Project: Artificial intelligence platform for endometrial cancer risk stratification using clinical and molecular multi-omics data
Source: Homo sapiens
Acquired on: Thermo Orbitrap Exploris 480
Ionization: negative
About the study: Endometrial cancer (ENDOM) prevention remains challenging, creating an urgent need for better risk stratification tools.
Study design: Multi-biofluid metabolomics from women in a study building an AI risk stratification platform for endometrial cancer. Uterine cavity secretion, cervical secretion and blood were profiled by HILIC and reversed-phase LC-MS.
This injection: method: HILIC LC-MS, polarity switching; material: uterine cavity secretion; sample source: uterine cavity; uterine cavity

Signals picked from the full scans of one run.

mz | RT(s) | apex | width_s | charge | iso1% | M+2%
609.012 | 437 | 4.4e5 | 5 | - | - | -
691.015 | 437 | 2.9e5 | 6 | - | - | -
171.006 | 437 | 2.8e5 | 11 | - | - | -
75.009 | 438 | 9.2e5 | 7 | - | - | -
774.822 | 438 | 8.5e5 | 5 | 2 | 88 | -
103.040 | 439 | 9.6e5 | 17 | - | - | -
785.813 | 439 | 4.9e5 | 5 | 2 | 54 | -
99.006 | 440 | 3.0e6 | 12 | - | - | -
333.059 | 440 | 2.8e6 | 6 | 1 | 10 | -
566.123 | 440 | 1.3e6 | 8 | 1 | 24 | 9
588.105 | 440 | 6.6e5 | 7 | 1 | 24 | -
610.087 | 440 | 4.6e5 | 7 | 1 | 24 | -
323.028 | 441 | 6.0e5 | 11 | - | - | -
232.010 | 441 | 5.5e5 | 6 | - | - | -
282.558 | 441 | 4.7e5 | 7 | 2 | 26 | -
313.065 | 442 | 3.3e6 | 5 | 1 | 11 | -
335.047 | 442 | 2.1e6 | 5 | 1 | 14 | -
357.029 | 442 | 1.8e6 | 5 | 1 | 10 | -
439.032 | 442 | 8.4e5 | 5 | 1 | 17 | -
521.035 | 442 | 4.4e5 | 5 | - | - | -
603.038 | 442 | 2.7e5 | 5 | - | - | -
540.054 | 443 | 1.9e6 | 6 | 1 | 21 | 5
329.030 | 443 | 1.2e6 | 6 | 1 | 16 | -
562.035 | 443 | 7.6e5 | 6 | - | - | -
351.012 | 443 | 7.0e5 | 6 | 1 | 10 | -
433.015 | 443 | 3.2e5 | 5 | - | - | -
644.038 | 443 | 3.0e5 | 5 | - | - | -
300.049 | 444 | 1.4e6 | 11 | - | - | -
141.010 | 445 | 6.2e5 | 14 | - | - | -
141.010 | 445 | 5.0e5 | 22 | - | - | -
197.054 | 447 | 4.3e5 | 48 | - | - | -
124.007 | 447 | 8.4e5 | 7 | - | - | -
383.120 | 447 | 4.1e5 | 12 | - | - | -
78.959 | 449 | 7.8e5 | 6 | - | - | -
75.009 | 450 | 9.1e5 | 7 | - | - | -
610.165 | 451 | 3.1e5 | 6 | - | - | -
73.029 | 451 | 6.5e5 | 8 | - | - | -
428.026 | 452 | 3.0e5 | 7 | - | - | -
165.005 | 453 | 4.4e5 | 7 | - | - | -
334.126 | 453 | 3.5e5 | 8 | - | - | -
